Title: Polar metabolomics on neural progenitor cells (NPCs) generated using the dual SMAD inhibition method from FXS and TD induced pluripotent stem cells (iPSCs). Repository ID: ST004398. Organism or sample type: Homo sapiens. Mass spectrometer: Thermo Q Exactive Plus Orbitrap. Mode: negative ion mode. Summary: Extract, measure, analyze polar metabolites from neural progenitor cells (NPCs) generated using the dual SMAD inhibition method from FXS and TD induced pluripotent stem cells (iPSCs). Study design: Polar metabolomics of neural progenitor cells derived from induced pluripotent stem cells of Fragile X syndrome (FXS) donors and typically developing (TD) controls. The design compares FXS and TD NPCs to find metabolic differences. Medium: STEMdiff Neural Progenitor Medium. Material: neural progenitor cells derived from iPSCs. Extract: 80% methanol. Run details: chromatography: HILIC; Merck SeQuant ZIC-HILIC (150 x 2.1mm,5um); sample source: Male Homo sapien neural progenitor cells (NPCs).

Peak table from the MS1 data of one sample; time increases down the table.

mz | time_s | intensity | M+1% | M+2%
127.050 | 367 | 4.9e5 | - | -
135.066 | 367 | 4.7e5 | - | -
98.035 | 367 | 4.7e5 | - | -
159.030 | 367 | 4.3e5 | - | -
155.035 | 367 | 4.2e5 | - | -
135.019 | 367 | 3.9e5 | - | -
176.082 | 367 | 3.4e5 | - | -
143.035 | 367 | 3.2e5 | - | -
118.003 | 367 | 3.1e5 | - | -
141.029 | 367 | 3.1e5 | - | -
123.030 | 367 | 3.0e5 | - | -
153.030 | 367 | 3.0e5 | - | -
180.077 | 367 | 3.0e5 | - | -
94.040 | 367 | 2.9e5 | - | -
136.014 | 367 | 2.8e5 | - | -
76.987 | 367 | 2.7e5 | - | -
108.032 | 367 | 2.6e5 | - | -
168.040 | 367 | 2.5e5 | - | -
180.041 | 367 | 2.5e5 | - | -
182.056 | 367 | 2.5e5 | - | -
206.068 | 367 | 2.3e5 | - | -
155.045 | 367 | 2.3e5 | - | -
125.071 | 367 | 2.3e5 | - | -
137.071 | 367 | 2.2e5 | - | -
174.041 | 367 | 2.2e5 | - | -
93.044 | 367 | 2.2e5 | - | -
144.019 | 367 | 2.0e5 | - | -
178.072 | 367 | 2.0e5 | - | -
112.003 | 367 | 2.0e5 | - | -
221.068 | 367 | 2.0e5 | - | -
161.008 | 367 | 1.9e5 | - | -
99.055 | 367 | 1.9e5 | - | -
96.044 | 367 | 1.9e5 | - | -
176.065 | 367 | 1.9e5 | - | -
163.069 | 367 | 1.8e5 | - | -
119.043 | 367 | 1.7e5 | - | -
160.070 | 367 | 1.7e5 | - | -
168.077 | 367 | 1.7e5 | - | -
190.081 | 367 | 1.6e5 | - | -
216.052 | 367 | 1.6e5 | - | -
186.067 | 367 | 1.6e5 | - | -
215.057 | 367 | 1.6e5 | - | -
194.056 | 367 | 1.5e5 | - | -
153.066 | 367 | 1.5e5 | - | -
129.029 | 367 | 1.5e5 | - | -
204.052 | 367 | 1.4e5 | - | -
139.061 | 367 | 1.4e5 | - | -
221.104 | 367 | 1.4e5 | - | -
141.020 | 367 | 1.4e5 | - | -
156.041 | 367 | 1.4e5 | - | -
154.025 | 367 | 1.3e5 | - | -
207.052 | 367 | 1.3e5 | - | -
339.200 | 367 | 1.3e5 | - | -
175.025 | 367 | 1.3e5 | - | -
244.120 | 367 | 1.3e5 | - | -
181.051 | 367 | 1.2e5 | - | -
215.105 | 367 | 1.2e5 | - | -
171.030 | 367 | 1.2e5 | - | -
175.098 | 367 | 1.2e5 | - | -
195.052 | 367 | 1.1e5 | - | -
192.088 | 367 | 1.1e5 | - | -
197.057 | 368 | 1.7e5 | - | -
283.013 | 369 | 1.7e5 | 9 | -
365.038 | 370 | 1.3e5 | - | -
157.024 | 370 | 1.2e5 | - | -
301.024 | 370 | 4.1e5 | 8 | -
282.962 | 370 | 1.3e5 | - | -
243.062 | 370 | 1.1e5 | - | -
173.957 | 371 | 1.6e5 | - | -
157.086 | 373 | 1.4e5 | - | -
89.020 | 373 | 1.2e5 | - | -
127.075 | 373 | 1.2e5 | - | -
188.939 | 373 | 1.1e5 | - | -
91.039 | 374 | 1.8e5 | - | -
151.025 | 374 | 1.8e5 | - | -
80.010 | 374 | 1.2e5 | - | -
228.932 | 376 | 2.1e5 | - | -
122.966 | 376 | 2.0e5 | - | -
212.057 | 377 | 2.7e5 | - | -
134.046 | 377 | 2.3e5 | - | -
219.088 | 377 | 2.2e5 | - | -
194.056 | 377 | 1.5e5 | - | -
215.057 | 377 | 1.5e5 | - | -
153.066 | 377 | 1.3e5 | - | -
85.039 | 377 | 1.2e5 | - | -
195.067 | 377 | 1.2e5 | - | -
73.015 | 377 | 1.2e5 | - | -
254.105 | 377 | 1.2e5 | - | -
160.051 | 378 | 1.1e6 | - | -
202.073 | 378 | 1.0e6 | - | -
146.071 | 378 | 9.8e5 | - | -
146.035 | 378 | 9.5e5 | - | -
214.073 | 378 | 7.8e5 | - | -
161.082 | 378 | 6.9e5 | - | -
201.078 | 378 | 6.8e5 | - | -
120.019 | 378 | 6.8e5 | - | -
139.050 | 378 | 6.5e5 | - | -
117.020 | 378 | 6.2e5 | - | -
188.057 | 378 | 6.0e5 | - | -
228.089 | 378 | 5.9e5 | - | -
174.066 | 378 | 5.7e5 | - | -
162.078 | 378 | 5.3e5 | - | -
76.003 | 378 | 5.1e5 | - | -
104.024 | 378 | 5.0e5 | - | -
174.078 | 378 | 4.9e5 | - | -
200.057 | 378 | 4.9e5 | - | -
193.072 | 378 | 4.8e5 | - | -
243.100 | 378 | 4.7e5 | - | -
94.028 | 378 | 4.4e5 | - | -
130.022 | 378 | 4.4e5 | - | -
156.056 | 378 | 4.3e5 | - | -
199.073 | 378 | 4.3e5 | - | -
255.100 | 378 | 4.3e5 | - | -
99.007 | 378 | 4.2e5 | - | -
158.035 | 378 | 4.1e5 | - | -
230.104 | 378 | 4.0e5 | - | -
177.041 | 378 | 4.0e5 | - | -
97.003 | 378 | 3.9e5 | - | -
241.084 | 378 | 3.6e5 | 6 | -
84.027 | 378 | 3.5e5 | - | -
218.104 | 378 | 3.4e5 | - | -
242.105 | 378 | 3.4e5 | - | -
168.041 | 378 | 3.2e5 | - | -
213.078 | 378 | 3.2e5 | - | -
182.046 | 378 | 3.2e5 | - | -
76.987 | 378 | 3.1e5 | - | -
148.062 | 378 | 3.0e5 | - | -
207.088 | 378 | 3.0e5 | - | -
267.100 | 378 | 2.9e5 | - | -
185.046 | 378 | 2.9e5 | - | -
230.068 | 378 | 2.9e5 | - | -
109.003 | 378 | 2.9e5 | - | -
244.084 | 378 | 2.8e5 | - | -
172.051 | 378 | 2.8e5 | - | -
190.061 | 378 | 2.8e5 | - | -
170.046 | 378 | 2.6e5 | - | -
151.070 | 378 | 2.5e5 | - | -
167.057 | 378 | 2.5e5 | - | -
201.089 | 378 | 2.5e5 | - | -
79.029 | 378 | 2.4e5 | - | -
141.066 | 378 | 2.4e5 | - | -
132.039 | 378 | 2.4e5 | - | -
178.072 | 378 | 2.4e5 | - | -
220.083 | 378 | 2.4e5 | - | -
246.100 | 378 | 2.3e5 | - | -
119.035 | 378 | 2.2e5 | - | -
124.014 | 378 | 2.1e5 | - | -
164.057 | 378 | 2.1e5 | - | -
257.116 | 378 | 2.0e5 | - | -
215.068 | 378 | 2.0e5 | - | -
266.116 | 378 | 2.0e5 | - | -
123.066 | 378 | 1.9e5 | - | -
240.100 | 378 | 1.8e5 | - | -
192.088 | 378 | 1.8e5 | - | -
226.110 | 378 | 1.8e5 | - | -
257.079 | 378 | 1.8e5 | - | -
139.014 | 378 | 1.7e5 | - | -
207.052 | 378 | 1.7e5 | - | -
174.030 | 378 | 1.7e5 | - | -
139.061 | 378 | 1.7e5 | - | -
222.078 | 378 | 1.6e5 | - | -
129.029 | 378 | 1.6e5 | - | -
268.096 | 378 | 1.6e5 | - | -
121.059 | 378 | 1.6e5 | - | -
280.096 | 378 | 1.6e5 | - | -
250.085 | 378 | 1.5e5 | - | -
239.068 | 378 | 1.5e5 | - | -
238.085 | 378 | 1.5e5 | - | -
209.067 | 378 | 1.5e5 | - | -
170.071 | 378 | 1.5e5 | - | -
231.088 | 378 | 1.5e5 | - | -
214.109 | 378 | 1.5e5 | - | -
134.054 | 378 | 1.4e5 | - | -
294.111 | 378 | 1.4e5 | - | -
280.132 | 378 | 1.4e5 | - | -
235.084 | 378 | 1.3e5 | - | -
284.127 | 378 | 1.3e5 | - | -
154.025 | 378 | 1.3e5 | - | -
131.060 | 378 | 1.3e5 | - | -
83.032 | 378 | 1.3e5 | - | -
285.111 | 378 | 1.3e5 | - | -
188.046 | 378 | 1.3e5 | - | -
281.116 | 378 | 1.3e5 | - | -
112.003 | 378 | 1.3e5 | - | -
179.093 | 378 | 1.2e5 | - | -
241.121 | 378 | 1.2e5 | - | -
247.095 | 378 | 1.2e5 | - | -
188.065 | 378 | 1.2e5 | - | -
148.070 | 378 | 1.1e5 | - | -
279.100 | 378 | 1.1e5 | - | -
227.093 | 378 | 1.1e5 | - | -
371.975 | 380 | 1.8e5 | - | -
294.994 | 381 | 8.6e5 | - | -
372.971 | 381 | 7.8e5 | 17 | 2
293.997 | 381 | 2.7e5 | - | -
298.914 | 381 | 1.8e5 | - | -
390.982 | 381 | 1.6e5 | - | -
182.963 | 381 | 1.3e5 | - | -
173.056 | 383 | 1.6e5 | - | -
383.047 | 383 | 1.2e5 | - | -
100.984 | 384 | 4.3e5 | - | -
152.995 | 387 | 4.5e5 | - | -
194.939 | 388 | 1.3e5 | - | -
188.939 | 388 | 1.1e5 | - | -
162.959 | 391 | 2.8e5 | - | -
163.050 | 391 | 1.2e5 | - | -
169.097 | 394 | 2.0e5 | - | -
164.046 | 395 | 8.8e5 | - | -
213.089 | 395 | 8.3e5 | - | -
210.078 | 395 | 7.3e5 | - | -
191.057 | 395 | 6.6e5 | - | -
185.082 | 395 | 6.1e5 | - | -
183.067 | 395 | 6.0e5 | - | -
212.094 | 395 | 5.2e5 | - | -
89.013 | 395 | 5.0e5 | - | -
176.046 | 395 | 4.5e5 | - | -
211.073 | 395 | 4.4e5 | - | -
158.071 | 395 | 4.4e5 | - | -
199.062 | 395 | 4.0e5 | - | -
142.040 | 395 | 4.0e5 | - | -
169.051 | 395 | 3.9e5 | - | -
162.030 | 395 | 3.7e5 | - | -
232.084 | 395 | 3.6e5 | - | -
217.073 | 395 | 3.5e5 | - | -
188.093 | 395 | 3.5e5 | - | -
223.073 | 395 | 3.3e5 | - | -
149.035 | 395 | 3.3e5 | - | -
118.003 | 395 | 3.3e5 | - | -
215.093 | 395 | 2.4e5 | - | -
220.084 | 395 | 2.4e5 | - | -
144.019 | 395 | 2.3e5 | - | -
187.098 | 395 | 2.1e5 | - | -
206.068 | 395 | 2.1e5 | - | -
186.041 | 395 | 2.0e5 | - | -
137.054 | 395 | 2.0e5 | - | -
131.043 | 395 | 1.9e5 | - | -
186.067 | 395 | 1.9e5 | - | -
192.077 | 395 | 1.8e5 | - | -
216.052 | 395 | 1.8e5 | - | -
108.044 | 395 | 1.8e5 | - | -
181.051 | 395 | 1.7e5 | - | -
139.014 | 395 | 1.7e5 | - | -
179.093 | 395 | 1.7e5 | - | -
226.084 | 395 | 1.7e5 | - | -
195.067 | 395 | 1.6e5 | - | -
175.025 | 395 | 1.5e5 | - | -
92.013 | 395 | 1.5e5 | - | -
189.089 | 395 | 1.5e5 | - | -
106.043 | 395 | 1.5e5 | - | -
188.082 | 395 | 1.4e5 | - | -
229.073 | 395 | 1.4e5 | 8 | -
171.030 | 395 | 1.3e5 | - | -
197.057 | 395 | 1.3e5 | - | -
123.038 | 395 | 1.3e5 | - | -
124.059 | 395 | 1.3e5 | - | -
154.086 | 395 | 1.3e5 | - | -
207.052 | 395 | 1.2e5 | - | -
214.109 | 395 | 1.2e5 | - | -
233.068 | 395 | 1.2e5 | - | -
190.081 | 395 | 1.2e5 | - | -
234.063 | 395 | 1.1e5 | - | -
251.101 | 396 | 2.1e5 | - | -
119.035 | 397 | 2.0e5 | - | -
156.041 | 397 | 1.6e5 | - | -
153.066 | 397 | 1.5e5 | - | -
199.098 | 397 | 1.4e5 | - | -
127.014 | 397 | 1.4e5 | - | -
163.069 | 397 | 1.4e5 | - | -
167.045 | 397 | 1.1e5 | - | -
317.099 | 397 | 3.9e5 | 15 | -
376.119 | 397 | 1.8e5 | 20 | -
172.046 | 398 | 2.1e5 | - | -
279.164 | 398 | 1.7e5 | - | -
239.140 | 400 | 1.1e5 | - | -
254.015 | 401 | 7.6e5 | - | -
95.979 | 401 | 4.2e5 | - | -
140.985 | 401 | 4.2e5 | - | -
107.049 | 401 | 3.4e5 | - | -
236.005 | 401 | 1.8e5 | - | -
142.050 | 401 | 1.2e5 | - | -
164.071 | 401 | 1.1e5 | - | -
105.018 | 403 | 2.7e5 | - | -
317.112 | 403 | 1.6e5 | - | -
218.022 | 403 | 1.5e5 | - | -
161.008 | 403 | 1.5e5 | - | -
113.023 | 403 | 1.2e5 | - | -
151.060 | 404 | 4.7e5 | - | -
354.032 | 404 | 3.7e5 | 12 | 6
391.155 | 404 | 1.5e5 | 21 | -
372.094 | 404 | 1.5e5 | 13 | -
405.105 | 405 | 2.7e5 | 19 | -
354.083 | 405 | 1.9e5 | 18 | -
103.998 | 405 | 1.8e5 | - | -
187.108 | 405 | 1.4e5 | - | -
383.123 | 406 | 9.4e5 | 19 | 2
216.089 | 407 | 8.6e5 | - | -
203.093 | 407 | 5.5e5 | - | -
204.088 | 407 | 4.5e5 | - | -
242.041 | 407 | 4.2e5 | - | -
226.073 | 407 | 3.5e5 | - | -
239.105 | 407 | 3.3e5 | - | -
240.089 | 407 | 2.8e5 | - | -
246.100 | 407 | 2.1e5 | - | -
220.084 | 407 | 2.1e5 | - | -
215.057 | 407 | 1.9e5 | - | -
164.057 | 407 | 1.9e5 | - | -
204.052 | 407 | 1.8e5 | - | -
264.101 | 407 | 1.8e5 | - | -
181.051 | 407 | 1.8e5 | - | -
201.041 | 407 | 1.8e5 | - | -
217.084 | 407 | 1.6e5 | - | -
216.052 | 407 | 1.5e5 | - | -
195.052 | 407 | 1.3e5 | - | -
176.065 | 407 | 1.3e5 | - | -
203.051 | 407 | 1.2e5 | - | -
238.073 | 407 | 1.2e5 | - | -
224.058 | 407 | 1.2e5 | - | -
228.053 | 407 | 1.2e5 | - | -
186.067 | 407 | 1.2e5 | - | -
184.062 | 408 | 7.2e5 | - | -
218.068 | 408 | 3.0e5 | - | -
197.083 | 408 | 2.3e5 | - | -
219.088 | 408 | 2.2e5 | - | -
174.041 | 408 | 1.9e5 | - | -
152.082 | 408 | 1.7e5 | - | -
168.077 | 408 | 1.5e5 | - | -
134.054 | 408 | 1.5e5 | - | -
194.056 | 408 | 1.5e5 | - | -
199.098 | 408 | 1.5e5 | - | -
122.054 | 408 | 1.4e5 | - | -
186.041 | 408 | 1.4e5 | - | -
308.013 | 408 | 1.4e5 | 10 | -
131.060 | 408 | 1.3e5 | - | -
85.039 | 408 | 1.2e5 | - | -
197.057 | 408 | 1.2e5 | - | -
148.070 | 408 | 1.2e5 | - | -
209.067 | 408 | 1.2e5 | - | -
154.025 | 410 | 1.4e5 | - | -
170.996 | 412 | 5.6e5 | - | -
170.071 | 412 | 1.2e5 | - | -
154.946 | 415 | 3.7e5 | - | -
80.010 | 417 | 1.2e5 | - | -
142.050 | 417 | 1.1e5 | - | -
253.086 | 418 | 2.6e5 | 7 | -
194.939 | 418 | 1.4e5 | - | -
73.028 | 420 | 2.3e5 | - | -
102.055 | 420 | 1.9e5 | - | -
173.957 | 420 | 1.8e5 | - | -
103.039 | 420 | 1.4e5 | - | -
143.070 | 421 | 1.4e5 | - | -
122.032 | 421 | 1.2e5 | - | -
268.104 | 422 | 2.2e5 | - | -
348.087 | 422 | 2.1e5 | 14 | -
74.992 | 422 | 2.0e5 | - | -
215.105 | 422 | 1.2e5 | - | -
222.098 | 424 | 1.5e5 | - | -
347.026 | 425 | 3.9e5 | 16 | -
206.103 | 425 | 2.9e5 | - | -
367.105 | 427 | 1.0e6 | 14 | 8
283.030 | 427 | 4.7e5 | 4 | -
113.023 | 427 | 3.9e5 | - | -
366.109 | 427 | 3.0e5 | - | -
361.008 | 428 | 3.6e5 | 12 | -
251.105 | 428 | 2.1e5 | 6 | -
209.030 | 428 | 2.0e5 | - | -
175.024 | 428 | 2.0e5 | - | -
206.068 | 428 | 1.9e5 | - | -
192.077 | 428 | 1.7e5 | - | -
176.065 | 428 | 1.6e5 | - | -
242.068 | 428 | 1.6e5 | - | -
124.014 | 428 | 1.6e5 | - | -
186.041 | 428 | 1.4e5 | - | -
164.057 | 428 | 1.4e5 | - | -
154.025 | 428 | 1.3e5 | - | -
149.071 | 428 | 1.3e5 | - | -
197.057 | 428 | 1.3e5 | - | -
188.082 | 428 | 1.3e5 | - | -
207.052 | 428 | 1.2e5 | - | -
256.084 | 428 | 1.2e5 | - | -
189.089 | 428 | 1.2e5 | - | -
315.094 | 428 | 1.4e5 | - | -
117.020 | 430 | 4.8e5 | - | -
143.035 | 430 | 2.9e5 | - | -
379.069 | 430 | 2.5e5 | - | -
153.016 | 430 | 2.3e5 | - | -
139.014 | 430 | 1.8e5 | - | -
127.014 | 430 | 1.6e5 | - | -
243.062 | 430 | 1.6e5 | - | -
112.003 | 430 | 1.5e5 | - | -
132.029 | 430 | 1.2e5 | - | -
75.007 | 431 | 8.7e5 | - | -
322.083 | 431 | 4.8e5 | - | -
96.976 | 431 | 3.6e5 | - | -
290.088 | 431 | 3.0e5 | 9 | -
309.047 | 431 | 1.2e5 | - | -
334.992 | 432 | 2.4e5 | 9 | -
130.050 | 432 | 1.2e5 | - | -
157.011 | 432 | 1.1e5 | - | -
133.013 | 434 | 1.7e5 | - | -
157.086 | 434 | 1.5e5 | - | -
